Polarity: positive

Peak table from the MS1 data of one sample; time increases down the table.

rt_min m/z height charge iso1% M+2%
16.08 491.411 9.8e1 - - -
16.08 391.276 8.4e1 - - -
16.08 541.534 7.5e1 - - -
16.08 408.351 5.8e1 - - -
16.08 371.262 4.3e1 - - -
16.08 466.412 1.4e2 - - -
16.08 603.529 1.4e2 - - -
16.08 612.500 1.3e2 - - -
16.08 646.593 1.2e2 - - -
16.08 557.441 1.0e2 - - -
16.08 447.348 9.9e1 - - -
16.08 467.410 8.3e1 - - -
16.08 609.585 8.2e1 - - -
16.08 570.573 4.8e1 - - -
16.08 412.368 4.6e1 - - -
16.08 417.302 4.2e1 - - -
16.09 634.588 1.5e2 - - -
16.09 539.513 1.4e2 - - -
16.09 513.391 9.2e1 - - -
16.09 555.547 8.6e1 - - -
16.09 569.557 8.6e1 - - -
16.09 601.520 7.8e1 - - -
16.09 654.564 7.1e1 - - -
16.09 672.494 5.4e1 - - -
16.10 424.351 1.2e2 - - -
16.10 487.363 1.1e2 - - -
16.10 481.425 1.1e2 - - -
16.10 423.336 1.1e2 - - -
16.10 493.433 1.0e2 - - -
16.10 519.439 1.0e2 - - -
16.10 543.427 9.5e1 - - -
16.10 449.361 9.0e1 - - -
16.10 617.559 7.6e1 - - -
16.10 397.320 5.9e1 - - -
16.10 744.557 5.8e1 - - -
16.10 583.583 5.7e1 - - -
16.11 525.495 1.5e2 - - -
16.11 512.493 1.3e2 - - -
16.11 547.475 1.0e2 - - -
16.11 436.362 9.2e1 - - -
16.11 422.355 7.1e1 - - -
16.11 631.564 7.0e1 - - -
16.11 515.397 6.8e1 - - -
16.11 596.480 6.3e1 - - -
16.11 677.626 5.7e1 - - -
16.12 454.365 1.6e2 - - -
16.12 632.579 1.6e2 - - -
16.12 648.603 1.3e2 - - -
16.12 498.380 1.3e2 - - -
16.12 581.555 1.2e2 - - -
16.12 503.404 9.3e1 - - -
16.12 674.621 8.8e1 1 53 -
16.12 547.482 8.8e1 - - -
16.12 476.401 8.2e1 - - -
16.12 647.599 8.0e1 - - -
16.12 641.528 7.1e1 - - -
16.12 661.611 6.1e1 - - -
16.12 353.280 6.0e1 - - -
16.12 402.280 5.2e1 - - -
16.13 530.437 1.2e2 - - -
16.13 335.272 1.1e2 - - -
16.13 366.305 1.1e2 - - -
16.13 623.588 8.3e1 - - -
16.13 377.286 7.9e1 - - -
16.13 439.369 7.8e1 - - -
16.13 652.636 7.2e1 - - -
16.13 686.629 6.6e1 - - -
16.13 556.555 6.1e1 - - -
16.13 446.343 5.3e1 - - -
16.13 542.422 1.4e2 - - -
16.13 636.605 1.4e2 - - -
16.13 410.339 1.3e2 - - -
16.13 605.550 1.3e2 - - -
16.13 638.593 1.3e2 - - -
16.13 628.551 1.1e2 - - -
16.13 685.507 1.1e2 - - -
16.13 441.342 1.0e2 - - -
16.13 545.453 9.6e1 - - -
16.13 559.467 9.3e1 - - -
16.13 555.538 9.3e1 - - -
16.13 411.340 8.4e1 - - -
16.13 488.394 7.9e1 - - -
16.13 380.309 7.8e1 - - -
16.13 635.595 7.1e1 - - -
16.13 462.383 6.6e1 - - -
16.13 460.366 6.2e1 - - -
16.13 533.337 5.5e1 - - -
16.13 434.352 5.1e1 - - -
16.13 688.483 4.9e1 - - -
16.13 223.984 4.9e1 - - -
16.13 243.877 4.8e1 - - -
16.13 730.542 4.7e1 - - -
16.13 659.594 4.4e1 - - -
16.14 584.469 1.1e2 - - -
16.14 437.361 8.6e1 - - -
16.14 568.441 7.6e1 - - -
16.14 514.403 7.0e1 - - -
16.14 660.459 6.5e1 - - -
16.14 352.299 6.5e1 - - -
16.14 419.318 5.8e1 - - -
16.14 355.280 5.8e1 - - -
16.15 615.497 1.4e2 - - -
16.15 595.568 1.1e2 - - -
16.15 490.414 1.0e2 - - -
16.15 478.411 1.0e2 - - -
16.15 603.540 9.8e1 - - -
16.15 501.387 8.2e1 - - -
16.15 599.491 8.0e1 - - -
16.15 682.593 7.0e1 - - -
16.15 186.977 6.4e1 - - -
16.15 728.557 6.1e1 - - -
16.15 228.194 5.7e1 - - -
16.15 353.283 5.4e1 - - -
16.15 385.285 5.1e1 - - -
16.16 482.447 1.5e2 - - -
16.16 626.541 1.1e2 1 47 -
16.16 517.422 9.2e1 - - -
16.16 686.505 8.4e1 - - -
16.16 690.651 7.2e1 - - -
16.16 673.594 6.5e1 - - -
16.16 409.337 5.1e1 - - -
16.16 714.540 4.9e1 - - -
16.16 282.272 4.5e1 - - -
16.16 301.279 4.3e1 - - -
16.17 526.509 1.3e2 - - -
16.17 567.540 1.3e2 - - -
16.17 585.476 9.8e1 - - -
16.17 540.423 6.5e1 - - -
16.17 456.431 6.3e1 - - -
16.17 673.610 5.8e1 - - -
16.17 556.547 5.6e1 - - -
16.17 674.469 5.0e1 - - -
16.17 678.227 4.4e1 - - -
16.18 549.483 1.4e2 - - -
16.18 452.389 1.1e2 - - -
16.18 619.572 1.0e2 - - -
16.18 533.455 1.0e2 - - -
16.18 589.522 9.7e1 - - -
16.18 527.404 9.6e1 - - -
16.18 415.289 6.4e1 - - -
16.18 397.327 6.2e1 - - -
16.18 251.190 5.8e1 - - -
16.18 596.481 5.5e1 - - -
16.18 102.086 5.3e1 - - -
16.18 570.578 4.3e1 - - -
16.19 523.479 1.3e2 - - -
16.19 268.221 1.2e2 - - -
16.19 571.454 1.1e2 - - -
16.19 485.366 1.1e2 - - -
16.19 587.485 9.6e1 - - -
16.19 451.376 8.8e1 - - -
16.19 515.401 8.6e1 - - -
16.19 631.575 5.9e1 - - -
16.19 500.396 5.7e1 - - -
16.19 352.293 5.4e1 - - -
16.19 371.267 5.0e1 - - -
16.19 628.537 1.4e2 - - -
16.19 445.310 1.3e2 - - -
16.19 544.460 1.1e2 - - -
16.19 685.500 1.1e2 - - -
16.19 490.405 1.1e2 - - -
16.19 545.438 1.0e2 - - -
16.19 505.423 9.7e1 - - -
16.19 516.422 9.4e1 - - -
16.19 453.394 7.4e1 - - -
16.19 444.337 4.7e1 - - -
16.19 665.645 4.6e1 - - -
16.19 528.536 4.5e1 - - -
16.19 322.283 4.3e1 - - -
16.20 511.479 1.3e2 - - -
16.20 553.525 1.2e2 - - -
16.20 497.456 8.6e1 - - -
16.20 658.593 8.5e1 - - -
16.20 475.378 8.1e1 - - -
16.20 502.410 8.0e1 - - -
16.20 408.350 6.3e1 - - -
16.20 704.660 5.8e1 - - -
16.21 634.596 1.4e2 - - -
16.21 596.575 1.3e2 - - -
16.21 557.432 1.1e2 - - -
16.21 612.506 1.1e2 - - -
16.21 423.343 1.1e2 - - -
16.21 499.373 1.1e2 - - -
16.21 487.366 1.0e2 - - -
16.21 638.625 8.8e1 - - -
16.21 425.356 8.3e1 - - -
16.21 476.395 7.3e1 - - -
16.21 637.610 6.9e1 - - -
16.21 644.445 4.5e1 - - -
16.21 378.296 4.4e1 - - -
16.22 507.442 1.2e2 - - -
16.22 493.425 1.0e2 - - -
16.22 557.422 1.0e2 - - -
16.22 676.632 9.5e1 - - -
16.22 659.487 8.3e1 - - -
16.22 380.313 8.2e1 - - -
16.22 746.523 7.4e1 1 74 -
16.22 647.599 6.1e1 - - -
16.22 426.384 5.2e1 - - -
16.22 707.466 5.1e1 - - -
16.22 389.274 4.8e1 - - -
16.23 577.514 1.4e2 - - -
16.23 593.544 1.4e2 - - -
16.23 438.371 1.4e2 - - -
16.23 357.251 1.3e2 - - -
16.23 558.474 1.2e2 - - -
16.23 513.382 1.2e2 - - -
16.23 463.377 9.9e1 - - -
16.23 640.549 8.8e1 - - -
16.23 450.383 8.1e1 - - -
16.23 627.521 7.3e1 - - -
16.23 409.346 5.3e1 - - -
16.23 402.277 4.8e1 - - -
16.23 702.665 4.6e1 - - -
16.23 630.440 4.3e1 - - -
16.24 539.504 1.2e2 - - -
16.24 443.317 9.8e1 - - -
16.24 533.468 8.8e1 - - -
16.24 436.364 7.9e1 - - -
16.24 377.286 7.6e1 - - -
16.24 575.398 7.4e1 - - -
16.24 515.410 7.2e1 - - -
16.24 541.418 6.9e1 - - -
16.24 473.354 6.6e1 - - -
16.24 489.318 6.6e1 - - -
16.24 686.613 5.7e1 - - -
16.24 457.327 5.6e1 - - -
16.24 744.550 5.3e1 - - -
16.24 666.662 5.0e1 - - -
16.24 365.274 4.9e1 - - -
16.24 469.437 4.8e1 - - -
16.24 217.103 4.7e1 - - -
16.24 630.458 4.5e1 - - -
16.24 560.486 1.6e2 - - -
16.24 537.488 1.5e2 - - -
16.24 660.601 1.1e2 - - -
16.24 624.609 9.5e1 1 50 -
16.24 391.279 9.1e1 - - -
16.24 559.476 8.7e1 - - -
16.24 585.467 8.7e1 - - -
16.24 449.365 8.5e1 - - -
16.24 139.987 8.4e1 - - -
16.24 690.640 7.6e1 - - -
16.24 712.602 7.5e1 - - -
16.24 367.296 7.4e1 - - -
16.24 684.597 6.3e1 - - -
16.24 682.587 6.3e1 - - -
16.24 474.379 6.1e1 - - -
16.24 143.962 5.8e1 - - -
16.24 598.600 5.1e1 - - -
16.24 499.476 4.6e1 - - -
16.25 610.601 1.0e2 - - -
16.25 477.392 9.2e1 - - -
16.25 465.402 8.5e1 - - -
16.25 464.397 8.1e1 - - -
16.25 574.394 6.0e1 - - -
16.25 421.341 5.8e1 - - -
16.25 460.357 5.5e1 - - -
16.26 546.469 1.5e2 - - -
16.26 586.504 1.2e2 - - -
16.26 499.383 7.7e1 - - -
16.26 514.409 7.2e1 - - -
16.26 489.398 6.4e1 - - -
16.26 658.602 6.3e1 - - -
16.26 349.280 5.2e1 - - -
16.26 688.482 5.1e1 - - -
16.26 718.674 4.6e1 - - -
16.27 612.521 1.2e2 - - -
16.27 642.547 1.2e2 - - -
16.27 526.514 1.0e2 - - -
16.27 479.402 9.4e1 - - -
16.27 451.374 7.8e1 - - -
16.27 647.586 7.7e1 - - -
16.27 555.543 7.4e1 - - -
16.27 597.577 7.1e1 - - -
16.27 641.539 6.6e1 - - -
16.27 371.264 6.6e1 - - -
16.27 644.461 6.0e1 - - -
16.27 584.581 5.2e1 - - -
16.27 1013.643 4.4e1 - - -
16.28 658.488 1.4e2 - - -
16.28 572.415 1.3e2 - - -
16.28 697.405 1.3e2 1 45 -
16.28 563.511 1.3e2 - - -
16.28 509.462 1.2e2 - - -
16.28 535.481 1.0e2 - - -
16.28 437.356 8.2e1 - - -
16.28 273.158 7.6e1 - - -
16.28 394.327 6.3e1 - - -
16.28 448.366 5.7e1 - - -
16.28 637.624 5.4e1 - - -
16.29 575.498 1.0e2 - - -
16.29 969.623 9.4e1 - - -
16.29 527.415 9.2e1 - - -
16.29 540.415 6.6e1 - - -
16.29 586.414 5.7e1 - - -
16.29 426.375 5.4e1 - - -
16.30 497.463 7.5e1 - - -
16.30 103.956 5.2e1 - - -
16.30 389.270 4.4e1 - - -
16.30 457.338 4.8e1 - - -
16.30 1251.473 4.8e1 - - -
16.31 694.258 1.2e2 1 46 -
16.31 964.672 1.1e2 1 66 -
16.31 1245.507 1.0e2 1 86 49
16.31 553.524 1.0e2 - - -
16.31 663.181 9.4e1 1 67 -
16.31 1820.783 9.0e1 - - -
16.31 530.432 8.6e1 - - -
16.31 569.556 7.9e1 - - -
16.31 1228.496 6.3e1 - - -
16.31 712.272 5.8e1 - - -
16.31 645.588 5.6e1 - - -
16.31 617.446 5.5e1 - - -
16.32 1229.506 1.4e2 1 74 -
16.32 608.833 1.3e2 - - -
16.32 689.252 1.3e2 1 40 -
16.32 784.523 1.1e2 - - -
16.32 678.257 1.1e2 1 51 -
16.32 610.017 8.8e1 - - -
16.32 701.255 8.3e1 - - -
16.32 657.526 5.4e1 - - -
16.32 651.260 5.3e1 - - -
16.32 1278.491 5.3e1 1 121 -
16.32 605.256 5.3e1 - - -
16.32 677.237 4.4e1 - - -
16.32 703.238 4.3e1 - - -
16.33 621.242 1.1e2 - - -
16.33 701.248 8.8e1 - - -
16.33 705.243 8.8e1 - - -
16.33 646.258 7.9e1 - - -
16.33 569.437 4.4e1 - - -
16.34 587.463 1.3e2 - - -
16.34 584.467 9.8e1 - - -
16.34 547.470 9.0e1 - - -
16.34 429.295 4.8e1 - - -
16.35 598.499 9.6e1 - - -
16.35 600.439 8.4e1 - - -
16.35 146.980 8.0e1 - - -
16.35 605.543 1.2e2 - - -
16.35 612.497 1.1e2 - - -
16.35 492.432 1.0e2 - - -
16.35 616.442 9.5e1 - - -
16.35 453.390 6.7e1 - - -
16.35 377.296 6.3e1 - - -
16.36 970.565 1.3e2 1 54 -
16.36 335.268 1.2e2 - - -
16.36 736.467 1.1e2 1 72 -
16.36 656.548 1.1e2 - - -
16.36 589.514 1.1e2 - - -
16.36 996.571 7.6e1 - - -
16.36 890.641 6.9e1 - - -
16.36 516.433 6.8e1 - - -
16.37 860.452 1.5e2 1 48 -
16.37 636.602 1.3e2 - - -
16.37 947.466 1.2e2 1 64 -
16.37 466.400 1.2e2 - - -
16.37 601.496 1.2e2 - - -
16.37 619.553 1.0e2 - - -
16.37 820.436 1.0e2 1 54 -
16.37 934.496 1.0e2 1 49 -
16.37 670.552 9.0e1 - - -
16.37 894.458 8.9e1 1 52 -
16.37 952.550 8.3e1 - - -
16.37 865.428 7.8e1 - - -
16.37 934.667 6.0e1 - - -
16.37 355.288 4.5e1 - - -
16.37 434.343 4.3e1 - - -
16.37 426.380 4.3e1 - - -
16.37 972.549 4.2e1 - - -
16.38 568.557 1.5e2 - - -
16.38 854.449 1.5e2 1 49 -
16.38 622.599 1.4e2 - - -
16.38 940.550 1.3e2 1 77 -
16.38 512.493 1.2e2 - - -
16.38 925.596 1.1e2 - - -
16.38 424.355 1.0e2 - - -
16.38 905.447 9.4e1 1 55 -
16.38 941.553 9.2e1 1 75 -
16.38 533.460 8.9e1 - - -
16.38 865.413 7.2e1 - - -
16.38 897.553 6.7e1 - - -
16.38 791.566 5.4e1 - - -
16.39 396.323 1.5e2 - - -
16.39 615.494 1.3e2 - - -
16.39 621.566 1.1e2 - - -
16.39 455.368 9.9e1 - - -
16.39 633.567 8.5e1 - - -
16.39 449.368 7.7e1 - - -
16.39 541.411 6.3e1 - - -
16.39 149.022 5.0e1 - - -
16.39 596.467 4.7e1 - - -
16.39 583.465 4.7e1 - - -
16.39 686.622 4.7e1 - - -
16.39 338.331 4.1e1 - - -
16.40 881.573 1.4e2 1 67 -
16.40 658.481 1.4e2 - - -
16.40 563.502 1.4e2 - - -
16.40 523.473 1.1e2 - - -
16.40 558.472 1.1e2 - - -
